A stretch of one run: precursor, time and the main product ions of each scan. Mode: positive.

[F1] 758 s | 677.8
263.2 [16] / 331.3 [24] / 335.4 [30] / 359.3 [100] / 360.2 [32] / 376.8 [17] / 377.3 [999] / 378.3 [235] / 379.4 [15] / 395.2 [372] / 396.2 [82] / 569.2 [14] / 587.3 [21] / 596.2 [41] / 617.2 [19] / 632.1 [16] / 633.2 [14] / 634.2 [15] / 641.4 [23] / 658.2 [39] / 659.3 [844] / 660.3 [289]

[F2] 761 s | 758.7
515.3 [93] / 593.3 [159] / 596.2 [192] / 611.1 [90] / 616.2 [365] / 617.3 [154] / 643.2 [119] / 668.3 [216] / 677.3 [431] / 697.4 [91] / 698.3 [261] / 711.1 [155] / 712.1 [115] / 713.2 [229] / 714.2 [464] / 715.4 [141] / 723.2 [134] / 728.1 [91] / 739.2 [652] / 740.2 [999] / 741.2 [510] / 749.2 [89]

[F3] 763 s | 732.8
476.4 [93] / 509.1 [88] / 551.0 [68] / 563.5 [153] / 569.1 [167] / 576.4 [87] / 589.6 [112] / 590.4 [999] / 591.4 [156] / 616.2 [63] / 617.2 [78] / 671.1 [286] / 672.1 [88] / 673.2 [90] / 686.0 [112] / 687.2 [169] / 688.3 [183] / 689.3 [132] / 713.2 [375] / 714.2 [370] / 715.2 [284] / 716.3 [91]

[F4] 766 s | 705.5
509.2 [39] / 525.1 [46] / 543.1 [115] / 544.1 [27] / 549.4 [36] / 562.4 [27] / 563.4 [999] / 564.4 [383] / 591.3 [24] / 597.1 [47] / 616.1 [44] / 617.2 [19] / 645.1 [131] / 646.1 [35] / 658.0 [26] / 658.8 [19] / 660.2 [50] / 661.2 [28] / 662.2 [39] / 686.1 [103] / 687.2 [141] / 688.2 [87]

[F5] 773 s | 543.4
320.1 [72] / 347.0 [73] / 363.0 [46] / 380.1 [999] / 381.1 [302] / 382.1 [47] / 470.1 [46] / 482.0 [49] / 483.0 [112] / 484.3 [70] / 497.0 [52] / 498.1 [71] / 499.2 [54] / 514.1 [54] / 524.1 [279] / 525.1 [417] / 526.1 [142] / 527.3 [51] / 528.2 [49] / 533.0 [97] / 533.8 [80] / 534.3 [53]

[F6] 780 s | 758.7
476.2 [287] / 506.1 [170] / 522.3 [173] / 589.5 [241] / 596.2 [417] / 603.4 [167] / 616.4 [724] / 617.4 [442] / 668.2 [397] / 668.9 [204] / 677.3 [999] / 678.0 [463] / 698.2 [344] / 698.8 [321] / 712.1 [347] / 713.1 [281] / 714.2 [199] / 735.9 [219] / 739.4 [272] / 740.4 [610] / 741.3 [237] / 743.4 [175]

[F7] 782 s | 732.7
476.4 [91] / 496.3 [85] / 563.4 [289] / 569.1 [87] / 576.4 [104] / 589.5 [91] / 590.4 [999] / 591.5 [293] / 641.1 [70] / 651.1 [86] / 671.2 [214] / 672.2 [131] / 687.0 [88] / 701.1 [80] / 703.3 [66] / 708.2 [86] / 709.5 [106] / 713.1 [194] / 714.1 [248] / 715.2 [114] / 717.2 [71] / 722.4 [75]

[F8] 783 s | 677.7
263.2 [18] / 331.3 [24] / 332.3 [10] / 335.3 [28] / 359.3 [113] / 360.3 [28] / 377.3 [999] / 378.3 [210] / 379.3 [14] / 395.2 [374] / 396.2 [72] / 397.3 [11] / 587.3 [21] / 596.2 [29] / 596.9 [16] / 617.2 [11] / 641.2 [16] / 658.2 [19] / 659.3 [771] / 660.3 [263] / 661.3 [12]

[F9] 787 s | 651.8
309.2 [16] / 333.2 [56] / 334.3 [17] / 335.3 [19] / 350.3 [19] / 351.3 [510] / 352.3 [107] / 359.3 [68] / 360.3 [19] / 369.2 [192] / 370.2 [35] / 377.3 [678] / 378.2 [161] / 379.4 [16] / 395.3 [254] / 396.3 [60] / 615.4 [22] / 632.3 [110] / 633.3 [999] / 634.4 [284] / 635.4 [17] / 636.4 [17]

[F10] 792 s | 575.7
219.1 [182] / 237.1 [829] / 238.2 [122] / 247.3 [201] / 251.1 [74] / 265.2 [999] / 266.2 [116] / 293.3 [133] / 321.2 [428] / 501.4 [385] / 519.3 [77] / 531.0 [66] / 552.5 [85] / 554.5 [75] / 556.3 [74] / 557.0 [78] / 558.3 [133] / 559.9 [89] / 560.6 [79] / 561.2 [102] / 565.6 [117] / 566.3 [74]

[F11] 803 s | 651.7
263.2 [15] / 305.2 [15] / 309.4 [16] / 333.2 [51] / 335.3 [18] / 351.3 [515] / 352.3 [105] / 359.3 [61] / 360.3 [17] / 369.2 [197] / 370.2 [32] / 376.8 [21] / 377.3 [683] / 378.2 [172] / 395.2 [253] / 396.3 [58] / 615.4 [24] / 621.4 [21] / 632.3 [85] / 633.3 [999] / 634.3 [258] / 641.4 [17]

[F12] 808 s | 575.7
219.2 [234] / 237.1 [999] / 265.3 [924] / 321.2 [335] / 501.4 [398] / 531.0 [239] / 544.9 [349] / 551.7 [395] / 552.5 [260] / 553.7 [226] / 554.5 [300] / 556.2 [632] / 557.2 [599] / 558.2 [591] / 559.3 [354] / 560.3 [498] / 561.3 [288] / 563.1 [242] / 564.5 [262] / 565.2 [264] / 565.8 [709] / 566.8 [684]

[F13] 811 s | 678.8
359.3 [69] / 377.2 [847] / 378.2 [221] / 395.3 [323] / 396.3 [77] / 515.2 [44] / 587.2 [58] / 596.2 [164] / 596.8 [57] / 597.5 [36] / 617.1 [50] / 617.8 [38] / 648.3 [50] / 655.0 [46] / 659.3 [999] / 660.3 [360] / 661.5 [102] / 662.5 [40] / 663.4 [35] / 665.6 [38] / 668.2 [75] / 669.1 [37]

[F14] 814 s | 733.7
496.4 [266] / 563.4 [836] / 591.4 [999] / 650.9 [255] / 672.2 [317] / 673.0 [533] / 674.1 [260] / 702.1 [304] / 703.0 [495] / 704.0 [230] / 709.7 [348] / 710.5 [631] / 712.3 [290] / 714.0 [273] / 714.5 [370] / 715.3 [464] / 716.2 [334] / 717.1 [400] / 717.9 [486] / 720.3 [242] / 721.9 [230] / 723.1 [275]

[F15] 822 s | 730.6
569.1 [112] / 575.4 [128] / 589.4 [999] / 648.4 [81] / 649.3 [89] / 671.1 [97] / 686.3 [290] / 687.2 [108] / 699.2 [132] / 700.3 [87] / 706.1 [98] / 707.1 [189] / 708.0 [178] / 711.1 [114] / 711.6 [170] / 712.3 [160] / 713.2 [254] / 714.3 [181] / 715.2 [180] / 716.1 [100] / 718.0 [102] / 720.1 [135]

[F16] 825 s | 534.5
191.9 [999] / 354.1 [34] / 372.1 [55] / 489.2 [47] / 503.7 [55] / 504.6 [41] / 505.4 [35] / 510.3 [46] / 511.0 [41] / 511.6 [36] / 512.4 [48] / 513.2 [42] / 514.1 [45] / 515.2 [111] / 516.2 [86] / 517.1 [113] / 518.2 [67] / 519.9 [75] / 521.0 [54] / 524.1 [98] / 525.1 [148] / 526.0 [85]

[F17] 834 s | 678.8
263.2 [15] / 331.3 [14] / 335.3 [19] / 359.3 [67] / 360.3 [26] / 377.3 [850] / 378.2 [247] / 379.3 [42] / 395.2 [306] / 396.2 [101] / 397.2 [19] / 587.2 [11] / 596.2 [29] / 597.0 [10] / 641.4 [14] / 659.3 [999] / 660.3 [333] / 661.4 [61] / 668.4 [11]

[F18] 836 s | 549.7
219.1 [216] / 237.1 [999] / 238.1 [237] / 239.0 [377] / 293.2 [180] / 469.1 [66] / 475.4 [177] / 489.1 [75] / 518.3 [90] / 519.3 [88] / 520.3 [106] / 525.8 [56] / 526.8 [77] / 530.1 [177] / 531.2 [172] / 532.1 [115] / 533.1 [83] / 534.5 [57] / 535.2 [63] / 539.3 [125] / 540.1 [178] / 541.0 [110]

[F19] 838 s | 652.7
333.2 [37] / 334.3 [10] / 335.3 [11] / 351.2 [367] / 352.2 [98] / 353.2 [12] / 359.2 [34] / 360.3 [13] / 369.2 [126] / 370.2 [28] / 377.2 [456] / 378.2 [135] / 379.3 [25] / 395.2 [158] / 396.2 [50] / 397.3 [11] / 621.3 [11] / 630.1 [12] / 632.4 [10] / 633.3 [999] / 634.3 [297] / 635.4 [54]

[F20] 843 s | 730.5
588.3 [312] / 589.4 [259] / 648.1 [346] / 648.7 [222] / 671.2 [298] / 685.2 [228] / 686.2 [999] / 699.0 [499] / 699.8 [215] / 700.3 [226] / 705.9 [246] / 707.0 [360] / 707.8 [236] / 709.5 [212] / 711.3 [801] / 712.1 [539] / 713.5 [351] / 714.3 [321] / 715.0 [246] / 717.2 [344] / 720.0 [366] / 720.8 [226]

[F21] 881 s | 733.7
476.3 [156] / 563.4 [999] / 564.4 [351] / 590.5 [137] / 591.4 [890] / 592.4 [161] / 651.4 [110] / 672.1 [264] / 673.3 [207] / 697.0 [104] / 701.9 [123] / 702.8 [188] / 704.1 [101] / 709.7 [154] / 710.4 [131] / 713.6 [137] / 714.2 [221] / 715.2 [443] / 716.2 [119] / 717.5 [147] / 719.0 [104] / 723.7 [131]

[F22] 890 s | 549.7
219.1 [191] / 221.2 [52] / 237.1 [999] / 238.1 [181] / 239.0 [345] / 293.2 [155] / 475.4 [161] / 489.1 [54] / 519.1 [75] / 520.2 [101] / 524.9 [49] / 527.0 [51] / 528.2 [52] / 530.1 [111] / 531.1 [127] / 532.2 [105] / 534.8 [58] / 536.1 [55] / 539.0 [61] / 539.7 [49] / 540.4 [76] / 541.2 [57]

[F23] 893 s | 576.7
177.0 [59] / 187.1 [42] / 191.1 [41] / 219.1 [196] / 233.2 [54] / 237.1 [863] / 238.1 [121] / 247.1 [244] / 251.2 [95] / 265.1 [999] / 266.1 [174] / 293.1 [195] / 303.2 [89] / 321.2 [640] / 322.2 [64] / 501.4 [454] / 502.5 [142] / 519.4 [79] / 520.4 [48] / 557.3 [51] / 558.1 [45] / 559.0 [76]

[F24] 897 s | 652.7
333.2 [33] / 334.3 [11] / 335.3 [10] / 351.2 [342] / 352.3 [95] / 353.2 [12] / 359.2 [30] / 360.3 [16] / 369.2 [120] / 370.2 [36] / 377.2 [464] / 378.3 [141] / 379.2 [22] / 395.3 [167] / 396.3 [49] / 615.4 [11] / 616.5 [10] / 632.6 [11] / 633.4 [999] / 634.4 [275] / 635.3 [50]

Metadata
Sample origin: Serratia liquefaciens
Instrument: LTQ FT
Method: flow-probe liquid microjunction sampling, LTQ FT, MS1
Material: microbial culture
Dataset: 40 Microbial Strains Worldwide Real-Time Metabolomics Using Flow-Probe Raw Thermo Files
